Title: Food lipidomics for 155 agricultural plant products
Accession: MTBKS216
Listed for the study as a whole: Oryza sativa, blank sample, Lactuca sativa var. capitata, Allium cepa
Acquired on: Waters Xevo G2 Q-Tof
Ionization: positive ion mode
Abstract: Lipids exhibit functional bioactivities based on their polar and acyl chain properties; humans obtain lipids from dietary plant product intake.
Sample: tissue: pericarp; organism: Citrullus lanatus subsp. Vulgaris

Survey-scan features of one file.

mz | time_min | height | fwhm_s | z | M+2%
688.488 | 8.65 | 3.5e2 | 2 | - | -
733.657 | 8.66 | 8.6e2 | 4 | - | -
903.815 | 8.66 | 8.2e2 | 2 | - | -
1022.893 | 8.66 | 5.0e2 | 3 | 1 | -
822.737 | 8.66 | 3.9e2 | 4 | - | -
746.662 | 8.66 | 1.2e3 | 2 | - | -
959.819 | 8.66 | 1.1e3 | 3 | 1 | -
1038.926 | 8.66 | 3.6e2 | 2 | - | -
718.671 | 8.66 | 3.4e2 | 2 | - | -
837.766 | 8.67 | 1.4e3 | 7 | - | -
810.770 | 8.67 | 7.1e2 | 2 | - | -
392.292 | 8.67 | 6.2e2 | 2 | - | -
149.028 | 8.67 | 5.9e2 | 2 | - | -
658.647 | 8.67 | 4.9e2 | 1 | - | -
944.827 | 8.67 | 4.2e2 | 2 | - | -
902.795 | 8.67 | 1.3e3 | 4 | - | -
147.936 | 8.67 | 7.6e2 | 6 | - | -
149.933 | 8.68 | 1.2e3 | 7 | - | -
682.657 | 8.68 | 6.9e2 | 3 | - | -
905.760 | 8.68 | 6.8e2 | 5 | - | -
750.763 | 8.68 | 5.4e2 | 3 | - | -
990.863 | 8.68 | 4.8e2 | 2 | - | -
251.184 | 8.68 | 4.3e2 | 2 | - | -
207.163 | 8.68 | 3.5e2 | 1 | - | -
915.799 | 8.69 | 1.3e3 | 9 | - | -
904.823 | 8.69 | 7.8e2 | 3 | - | -
872.533 | 8.69 | 5.3e2 | 2 | - | -
928.814 | 8.69 | 8.2e2 | 3 | - | -
825.787 | 8.69 | 5.9e2 | 2 | - | -
191.179 | 8.69 | 5.0e2 | 2 | - | -
960.826 | 8.70 | 4.8e2 | 2 | - | -
944.840 | 8.70 | 4.7e2 | 4 | - | -
301.211 | 8.70 | 4.0e2 | 3 | - | -
888.796 | 8.70 | 3.9e2 | 7 | - | -
707.653 | 8.70 | 3.8e2 | 3 | - | -
427.374 | 8.70 | 5.4e2 | 4 | - | -
114.094 | 8.70 | 4.9e2 | 10 | - | -
199.175 | 8.70 | 4.1e2 | 3 | - | -
237.185 | 8.70 | 3.4e2 | 2 | - | -
712.690 | 8.71 | 1.4e3 | 5 | - | -
746.676 | 8.71 | 9.4e2 | 8 | - | -
756.569 | 8.71 | 8.6e2 | 2 | - | -
171.150 | 8.71 | 7.3e2 | 1 | - | -
762.711 | 8.71 | 5.0e2 | 5 | - | -
167.037 | 8.71 | 3.6e2 | 2 | - | -
893.526 | 8.71 | 3.4e2 | 2 | - | -
879.775 | 8.71 | 3.3e2 | 3 | - | -
687.624 | 8.71 | 7.3e2 | 2 | - | -
906.761 | 8.71 | 5.7e2 | 4 | - | -
763.714 | 8.72 | 4.9e2 | 3 | - | -
906.790 | 8.72 | 4.8e2 | 2 | - | -
872.574 | 8.72 | 4.7e2 | 7 | - | -
850.787 | 8.72 | 9.5e2 | 2 | - | -
915.809 | 8.72 | 7.2e2 | 2 | - | -
926.815 | 8.72 | 5.7e2 | 3 | - | -
155.118 | 8.72 | 5.6e2 | 13 | - | -
147.927 | 8.72 | 5.0e2 | 5 | - | -
688.601 | 8.72 | 5.0e2 | 2 | - | -
810.758 | 8.72 | 4.8e2 | 2 | - | -
781.797 | 8.72 | 3.8e2 | 1 | - | -
840.777 | 8.73 | 9.7e2 | 2 | - | -
747.677 | 8.73 | 7.5e2 | 5 | 1 | -
763.703 | 8.73 | 6.8e2 | 4 | - | -
837.756 | 8.73 | 6.3e2 | 5 | - | -
156.140 | 8.73 | 4.8e2 | 18 | - | -
766.800 | 8.73 | 4.3e2 | 3 | - | -
170.129 | 8.73 | 1.4e3 | 2 | - | -
780.806 | 8.73 | 1.3e3 | 3 | - | -
779.784 | 8.73 | 7.4e2 | 4 | - | -
762.699 | 8.73 | 6.6e2 | 3 | - | -
842.768 | 8.73 | 5.4e2 | 2 | - | -
902.792 | 8.74 | 1.3e3 | 5 | - | -
682.644 | 8.74 | 5.2e2 | 3 | - | -
663.611 | 8.74 | 5.2e2 | 2 | - | -
279.155 | 8.74 | 5.1e2 | 2 | - | -
779.487 | 8.74 | 3.7e2 | 2 | - | -
752.767 | 8.74 | 3.7e2 | 4 | - | -
878.768 | 8.74 | 3.2e2 | 2 | - | -
139.124 | 8.74 | 7.6e2 | 5 | - | -
779.796 | 8.74 | 7.4e2 | 4 | - | -
904.832 | 8.74 | 4.2e2 | 2 | - | -
155.113 | 8.74 | 3.8e2 | 2 | - | -
129.108 | 8.74 | 3.7e2 | 7 | - | -
758.576 | 8.74 | 3.3e2 | 3 | - | -
188.958 | 8.74 | 1.4e3 | 5 | - | -
392.288 | 8.74 | 7.3e2 | 2 | - | -
680.622 | 8.74 | 7.1e2 | 6 | - | -
251.185 | 8.74 | 5.9e2 | 3 | - | -
784.556 | 8.74 | 5.8e2 | 3 | - | -
129.104 | 8.74 | 5.3e2 | 14 | - | -
745.665 | 8.74 | 5.2e2 | 3 | - | -
952.842 | 8.74 | 5.0e2 | 3 | - | -
688.493 | 8.74 | 4.3e2 | 3 | - | -
199.172 | 8.74 | 3.7e2 | 6 | - | -
876.818 | 8.74 | 3.3e2 | 2 | - | -
393.353 | 8.75 | 1.4e3 | 4 | 1 | -
738.766 | 8.75 | 9.6e2 | 4 | 1 | -
662.598 | 8.75 | 8.0e2 | 5 | 1 | -
687.593 | 8.75 | 3.9e2 | 5 | - | -
756.541 | 8.75 | 3.8e2 | 2 | - | -
690.513 | 8.75 | 3.2e2 | 2 | - | -
190.959 | 8.75 | 1.4e3 | 6 | - | -
536.446 | 8.75 | 7.4e2 | 2 | - | -
826.771 | 8.75 | 6.7e2 | 3 | - | -
881.771 | 8.75 | 6.6e2 | 3 | - | -
1365.191 | 8.75 | 5.3e2 | 1 | - | -
158.155 | 8.75 | 4.2e2 | 21 | - | -
928.840 | 8.75 | 3.3e2 | 3 | - | -
170.157 | 8.75 | 3.2e2 | 2 | - | -
841.759 | 8.76 | 1.4e3 | 5 | - | -
951.828 | 8.76 | 7.0e2 | 4 | - | -
766.788 | 8.76 | 6.2e2 | 4 | - | -
810.746 | 8.76 | 4.4e2 | 3 | - | -
203.181 | 8.76 | 3.5e2 | 3 | - | -
383.365 | 8.77 | 1.2e3 | 4 | 1 | -
965.794 | 8.77 | 8.2e2 | 2 | - | -
950.812 | 8.77 | 7.2e2 | 7 | - | -
866.791 | 8.77 | 7.1e2 | 7 | - | -
863.797 | 8.78 | 6.4e2 | 4 | - | -
675.606 | 8.78 | 5.6e2 | 5 | - | -
747.643 | 8.78 | 5.0e2 | 4 | - | -
111.093 | 8.78 | 3.9e2 | 7 | - | -
691.516 | 8.78 | 3.3e2 | 5 | - | -
733.664 | 8.79 | 1.3e3 | 7 | - | -
279.234 | 8.79 | 1.0e3 | 6 | - | -
731.639 | 8.79 | 8.7e2 | 5 | - | -
779.476 | 8.79 | 5.1e2 | 7 | - | -
838.774 | 8.79 | 4.7e2 | 4 | - | -
780.787 | 8.79 | 4.1e2 | 5 | - | -
381.353 | 8.79 | 4.0e2 | 4 | - | -
1363.191 | 8.80 | 9.5e2 | 6 | 1 | -
871.573 | 8.80 | 6.9e2 | 4 | - | -
894.811 | 8.80 | 3.3e2 | 6 | - | -
151.127 | 8.81 | 5.8e2 | 5 | - | -
779.494 | 8.81 | 5.7e2 | 6 | - | -
866.804 | 8.83 | 9.6e2 | 8 | - | -
696.574 | 8.83 | 5.0e2 | 7 | - | -
836.752 | 8.83 | 4.0e2 | 4 | - | -
893.550 | 8.83 | 3.8e2 | 6 | - | -
1368.181 | 8.83 | 3.5e2 | 7 | - | -
888.785 | 8.83 | 3.4e2 | 6 | - | -
279.226 | 8.84 | 7.4e2 | 4 | - | -
967.826 | 8.84 | 6.4e2 | 5 | - | -
810.758 | 8.84 | 5.0e2 | 2 | - | -
761.693 | 8.84 | 5.0e2 | 6 | - | -
1007.820 | 8.84 | 3.7e2 | 5 | - | -
879.827 | 8.84 | 3.5e2 | 4 | - | -
802.738 | 8.85 | 9.4e2 | 3 | - | -
171.155 | 8.85 | 4.5e2 | 7 | - | -
1369.130 | 8.85 | 4.1e2 | 3 | - | -
153.138 | 8.85 | 4.0e2 | 3 | - | -
1005.841 | 8.86 | 5.5e2 | 7 | - | -
893.825 | 8.86 | 7.1e2 | 4 | - | -
695.574 | 8.86 | 5.6e2 | 2 | - | -
450.354 | 8.86 | 3.6e2 | 4 | - | -
866.819 | 8.87 | 5.7e2 | 2 | - | -
700.644 | 8.87 | 4.9e2 | 3 | - | -
747.616 | 8.87 | 4.7e2 | 3 | - | -
968.872 | 8.87 | 4.3e2 | 2 | - | -
155.123 | 8.87 | 3.5e2 | 1 | - | -
871.573 | 8.87 | 7.6e2 | 2 | - | -
804.756 | 8.87 | 4.7e2 | 2 | - | -
1024.875 | 8.87 | 4.0e2 | 1 | - | -
891.803 | 8.88 | 8.8e2 | 10 | - | -
888.802 | 8.88 | 6.8e2 | 2 | - | -
129.104 | 8.88 | 4.6e2 | 7 | - | -
917.829 | 8.88 | 4.4e2 | 2 | - | -
207.158 | 8.88 | 4.2e2 | 3 | - | -
536.438 | 8.88 | 4.1e2 | 5 | - | -
1064.924 | 8.88 | 3.8e2 | 2 | - | -
142.128 | 8.88 | 3.2e2 | 1 | - | -
183.151 | 8.88 | 9.3e2 | 11 | - | -
746.683 | 8.88 | 8.2e2 | 3 | - | -
723.590 | 8.88 | 6.5e2 | 1 | - | -
1217.372 | 8.88 | 5.1e2 | 6 | - | -
924.820 | 8.88 | 4.2e2 | 2 | - | -
206.155 | 8.88 | 4.1e2 | 2 | - | -
966.814 | 8.88 | 8.2e2 | 1 | - | -
199.171 | 8.88 | 5.6e2 | 8 | - | -
545.518 | 8.89 | 8.3e2 | 3 | - | -
852.810 | 8.89 | 7.0e2 | 3 | - | -
1007.864 | 8.89 | 3.4e2 | 4 | - | -
731.636 | 8.89 | 3.1e2 | 1 | - | -
188.961 | 8.89 | 1.0e3 | 3 | - | -
918.835 | 8.89 | 8.4e2 | 2 | - | -
892.837 | 8.89 | 7.3e2 | 4 | - | -
392.289 | 8.89 | 7.0e2 | 2 | - | -
1218.357 | 8.89 | 5.7e2 | 2 | - | -
155.119 | 8.89 | 4.1e2 | 5 | - | -
1219.376 | 8.89 | 4.0e2 | 6 | 1 | 61
137.109 | 8.89 | 3.9e2 | 3 | - | -
687.615 | 8.89 | 3.6e2 | 2 | - | -
1022.889 | 8.90 | 8.9e2 | 5 | - | -
1216.386 | 8.90 | 6.1e2 | 3 | - | -
139.125 | 8.90 | 5.9e2 | 6 | - | -
1365.213 | 8.90 | 4.1e2 | 2 | - | -
889.808 | 8.90 | 3.2e2 | 3 | - | -
279.158 | 8.91 | 6.3e2 | 5 | - | -
1218.382 | 8.91 | 6.1e2 | 4 | 1 | 44
832.776 | 8.91 | 5.0e2 | 5 | - | -
892.794 | 8.91 | 4.7e2 | 7 | - | -
783.507 | 8.92 | 4.8e2 | 2 | - | -
748.691 | 8.92 | 4.7e2 | 6 | - | -
707.642 | 8.93 | 1.1e3 | 7 | - | -
758.581 | 8.93 | 6.3e2 | 5 | - | -
1381.232 | 8.93 | 4.7e2 | 5 | - | -
678.634 | 8.93 | 4.2e2 | 3 | - | -
836.758 | 8.93 | 4.2e2 | 5 | - | -
733.658 | 8.94 | 1.2e3 | 10 | - | -
833.792 | 8.94 | 4.6e2 | 4 | - | -
207.163 | 8.94 | 4.2e2 | 6 | - | -
1373.195 | 8.95 | 8.6e2 | 5 | - | -
905.803 | 8.95 | 5.2e2 | 5 | - | -
1350.192 | 8.95 | 4.6e2 | 4 | 1 | 72
872.559 | 8.95 | 4.3e2 | 6 | - | -
167.035 | 8.95 | 3.4e2 | 6 | - | -
396.369 | 8.96 | 1.2e3 | 5 | - | -
713.553 | 8.96 | 7.9e2 | 5 | - | -
410.389 | 8.96 | 6.5e2 | 9 | - | -
879.827 | 8.96 | 4.0e2 | 8 | 1 | -
285.261 | 8.96 | 3.7e2 | 4 | - | -
917.823 | 8.98 | 9.0e2 | 8 | - | -
188.962 | 8.98 | 6.6e2 | 9 | - | -
879.796 | 8.98 | 6.3e2 | 9 | - | -
125.108 | 8.98 | 5.8e2 | 5 | - | -
850.805 | 8.98 | 4.6e2 | 3 | - | -
1381.263 | 8.98 | 3.4e2 | 5 | - | -
690.506 | 9.00 | 4.1e2 | 9 | - | -
866.815 | 9.00 | 3.9e2 | 3 | - | -
944.883 | 9.01 | 4.4e2 | 5 | - | -
904.818 | 9.02 | 1.3e3 | 7 | - | -
890.799 | 9.02 | 8.7e2 | 2 | - | -
943.832 | 9.02 | 7.8e2 | 9 | - | -
183.153 | 9.02 | 7.0e2 | 9 | - | -
864.785 | 9.02 | 6.3e2 | 8 | - | -
810.784 | 9.02 | 5.8e2 | 3 | - | -
882.791 | 9.02 | 5.3e2 | 4 | - | -
301.227 | 9.02 | 4.9e2 | 5 | - | -
714.563 | 9.02 | 4.8e2 | 7 | - | -
707.651 | 9.03 | 9.3e2 | 8 | 1 | -
878.792 | 9.03 | 7.9e2 | 3 | - | -
142.121 | 9.03 | 6.6e2 | 3 | - | -
171.151 | 9.03 | 5.5e2 | 6 | - | -
881.791 | 9.03 | 4.3e2 | 3 | - | -
199.178 | 9.03 | 3.6e2 | 3 | - | -
427.378 | 9.04 | 7.9e2 | 8 | - | -
839.795 | 9.04 | 7.7e2 | 9 | - | -
841.763 | 9.05 | 1.1e3 | 6 | - | -
865.805 | 9.05 | 6.9e2 | 4 | - | -
838.778 | 9.05 | 1.4e3 | 9 | - | -
171.137 | 9.05 | 6.4e2 | 1 | - | -
864.821 | 9.05 | 4.9e2 | 5 | - | -
690.623 | 9.05 | 3.6e2 | 3 | - | -
217.107 | 9.05 | 3.2e2 | 6 | - | -
149.933 | 9.06 | 9.8e2 | 14 | - | -
842.755 | 9.06 | 7.4e2 | 2 | - | -
199.169 | 9.06 | 4.9e2 | 6 | - | -
952.810 | 9.06 | 4.9e2 | 3 | - | -
733.647 | 9.06 | 4.6e2 | 2 | - | -
536.452 | 9.06 | 4.6e2 | 2 | - | -
881.618 | 9.06 | 4.2e2 | 3 | - | -
879.606 | 9.06 | 3.3e2 | 2 | - | -
832.776 | 9.06 | 1.1e3 | 5 | - | -
301.217 | 9.06 | 5.1e2 | 5 | - | -
736.760 | 9.06 | 4.0e2 | 2 | - | -
864.801 | 9.07 | 9.8e2 | 4 | - | -
848.735 | 9.07 | 5.1e2 | 3 | - | -
207.159 | 9.07 | 5.1e2 | 7 | - | -
843.771 | 9.07 | 7.2e2 | 4 | - | -
904.809 | 9.07 | 6.5e2 | 2 | - | -
790.749 | 9.07 | 4.7e2 | 4 | - | -
791.737 | 9.07 | 4.6e2 | 1 | - | -
689.619 | 9.07 | 3.8e2 | 6 | - | -
1024.892 | 9.08 | 6.3e2 | 7 | - | -
411.400 | 9.08 | 5.9e2 | 5 | - | -
842.797 | 9.08 | 3.9e2 | 2 | - | -
795.692 | 9.08 | 3.7e2 | 2 | - | -
943.818 | 9.08 | 4.6e2 | 1 | - | -
736.737 | 9.08 | 3.8e2 | 5 | - | -
1064.891 | 9.08 | 3.1e2 | 1 | - | -
818.752 | 9.08 | 5.2e2 | 2 | - | -
692.515 | 9.08 | 4.5e2 | 1 | - | -
137.111 | 9.08 | 4.0e2 | 3 | - | -
536.441 | 9.08 | 3.7e2 | 3 | - | -
890.781 | 9.08 | 3.2e2 | 3 | - | -
188.959 | 9.09 | 1.2e3 | 5 | - | -
994.841 | 9.09 | 3.8e2 | 1 | - | -
943.861 | 9.09 | 3.2e2 | 2 | - | -
882.625 | 9.09 | 3.2e2 | 2 | - | -
842.770 | 9.09 | 9.5e2 | 2 | - | -
155.120 | 9.09 | 8.1e2 | 1 | - | -
876.804 | 9.09 | 6.8e2 | 2 | - | -
790.738 | 9.09 | 6.7e2 | 4 | - | -
872.580 | 9.09 | 5.1e2 | 5 | - | -
688.490 | 9.09 | 3.4e2 | 3 | - | -
279.155 | 9.09 | 3.3e2 | 5 | - | -
748.686 | 9.10 | 6.7e2 | 3 | - | -
1065.910 | 9.10 | 6.4e2 | 2 | - | -
864.792 | 9.10 | 1.1e3 | 4 | 1 | -
149.936 | 9.10 | 7.9e2 | 2 | - | -
891.814 | 9.10 | 5.6e2 | 6 | - | -
715.669 | 9.10 | 5.6e2 | 2 | - | -
125.109 | 9.10 | 4.7e2 | 3 | - | -
1064.929 | 9.11 | 6.4e2 | 5 | - | -
114.090 | 9.11 | 4.9e2 | 4 | - | -
988.859 | 9.11 | 4.8e2 | 1 | - | -
392.291 | 9.11 | 4.4e2 | 7 | - | -
449.336 | 9.11 | 4.1e2 | 2 | - | -
137.107 | 9.11 | 4.0e2 | 4 | - | -
824.769 | 9.12 | 4.1e2 | 3 | - | -
397.384 | 9.12 | 3.9e2 | 3 | - | -
755.704 | 9.12 | 3.2e2 | 2 | - | -
644.631 | 9.12 | 6.9e2 | 3 | - | -
151.126 | 9.12 | 5.2e2 | 2 | - | -
865.789 | 9.12 | 5.1e2 | 2 | - | -
736.750 | 9.13 | 8.4e2 | 1 | - | -
904.819 | 9.13 | 8.1e2 | 3 | - | -
129.101 | 9.13 | 5.4e2 | 4 | - | -
663.613 | 9.13 | 4.7e2 | 3 | - | -
714.670 | 9.13 | 1.1e3 | 2 | - | -
149.025 | 9.13 | 9.4e2 | 2 | - | -
748.678 | 9.13 | 6.3e2 | 1 | - | -
852.799 | 9.14 | 5.1e2 | 7 | - | -
929.838 | 9.14 | 4.1e2 | 2 | - | -
383.375 | 9.14 | 3.7e2 | 2 | - | -
694.656 | 9.14 | 6.7e2 | 2 | - | -
155.116 | 9.14 | 5.8e2 | 5 | - | -
943.842 | 9.14 | 5.6e2 | 3 | - | -
690.616 | 9.14 | 5.0e2 | 2 | - | -
702.707 | 9.14 | 4.5e2 | 4 | - | -
995.875 | 9.14 | 3.7e2 | 2 | - | -
183.151 | 9.14 | 8.2e2 | 10 | - | -
944.843 | 9.14 | 5.8e2 | 2 | - | -
894.553 | 9.14 | 5.1e2 | 2 | - | -
251.189 | 9.14 | 3.7e2 | 2 | - | -
1063.899 | 9.14 | 3.6e2 | 4 | - | -
197.164 | 9.14 | 3.5e2 | 3 | - | -
663.602 | 9.15 | 7.3e2 | 2 | - | -
151.121 | 9.15 | 6.5e2 | 4 | - | -
139.124 | 9.15 | 5.8e2 | 5 | - | -
944.865 | 9.15 | 5.7e2 | 2 | 1 | -
427.384 | 9.15 | 4.0e2 | 2 | - | -
720.644 | 9.15 | 3.4e2 | 3 | - | -
427.373 | 9.16 | 5.9e2 | 5 | - | -
969.864 | 9.16 | 5.4e2 | 1 | - | -
838.776 | 9.16 | 5.2e2 | 4 | - | -
697.585 | 9.16 | 3.8e2 | 3 | - | -
871.557 | 9.16 | 3.6e2 | 4 | - | -
708.666 | 9.16 | 3.2e2 | 2 | - | -
128.110 | 9.16 | 9.4e2 | 2 | - | -
694.625 | 9.16 | 7.0e2 | 1 | - | -
410.382 | 9.16 | 6.1e2 | 3 | - | -
890.803 | 9.16 | 4.8e2 | 3 | - | -
892.813 | 9.16 | 4.7e2 | 1 | - | -
137.107 | 9.16 | 4.1e2 | 5 | - | -
171.135 | 9.16 | 3.7e2 | 6 | - | -
255.213 | 9.17 | 5.3e2 | 2 | - | -
664.603 | 9.17 | 4.1e2 | 5 | - | -
681.630 | 9.17 | 9.9e2 | 4 | - | -
142.120 | 9.17 | 5.0e2 | 4 | - | -
722.679 | 9.17 | 4.7e2 | 2 | - | -
536.455 | 9.17 | 3.5e2 | 2 | - | -
676.591 | 9.18 | 1.1e3 | 2 | - | -
149.932 | 9.18 | 1.1e3 | 9 | - | -
427.368 | 9.18 | 8.0e2 | 5 | - | -
721.638 | 9.18 | 6.3e2 | 2 | - | -
682.656 | 9.18 | 5.1e2 | 2 | - | -
929.822 | 9.18 | 5.0e2 | 3 | - | -
536.436 | 9.18 | 3.8e2 | 7 | - | -
383.366 | 9.18 | 7.0e2 | 3 | - | -
783.490 | 9.18 | 4.1e2 | 2 | - | -
677.618 | 9.18 | 5.5e2 | 2 | - | -
125.108 | 9.18 | 5.2e2 | 3 | - | -
1357.228 | 9.18 | 4.4e2 | 2 | 1 | -
170.155 | 9.18 | 3.9e2 | 2 | - | -
736.754 | 9.18 | 3.5e2 | 3 | - | -
750.778 | 9.19 | 8.9e2 | 2 | - | -
872.576 | 9.19 | 5.2e2 | 6 | - | -
411.394 | 9.19 | 4.1e2 | 4 | - | -
1020.909 | 9.19 | 3.9e2 | 2 | - | -
829.767 | 9.19 | 3.3e2 | 3 | - | -
928.829 | 9.19 | 1.1e3 | 5 | - | -
199.172 | 9.19 | 5.9e2 | 3 | - | -
301.219 | 9.19 | 5.4e2 | 6 | - | -
890.820 | 9.19 | 4.9e2 | 2 | - | -
410.389 | 9.19 | 4.5e2 | 3 | - | -
279.163 | 9.19 | 4.4e2 | 2 | - | -
1369.212 | 9.19 | 4.2e2 | 2 | - | -
171.144 | 9.19 | 4.1e2 | 3 | - | -
1373.189 | 9.19 | 3.2e2 | 6 | - | -
739.697 | 9.20 | 6.8e2 | 2 | - | -
156.139 | 9.20 | 3.9e2 | 2 | - | -
158.157 | 9.20 | 3.2e2 | 2 | - | -
151.124 | 9.20 | 7.4e2 | 2 | - | -
828.769 | 9.20 | 5.2e2 | 3 | - | -
864.797 | 9.20 | 4.6e2 | 4 | - | -
790.735 | 9.20 | 4.4e2 | 3 | - | -
1368.228 | 9.21 | 8.9e2 | 5 | - | -
338.342 | 9.21 | 8.1e2 | 2 | - | -
890.792 | 9.21 | 7.2e2 | 2 | - | -
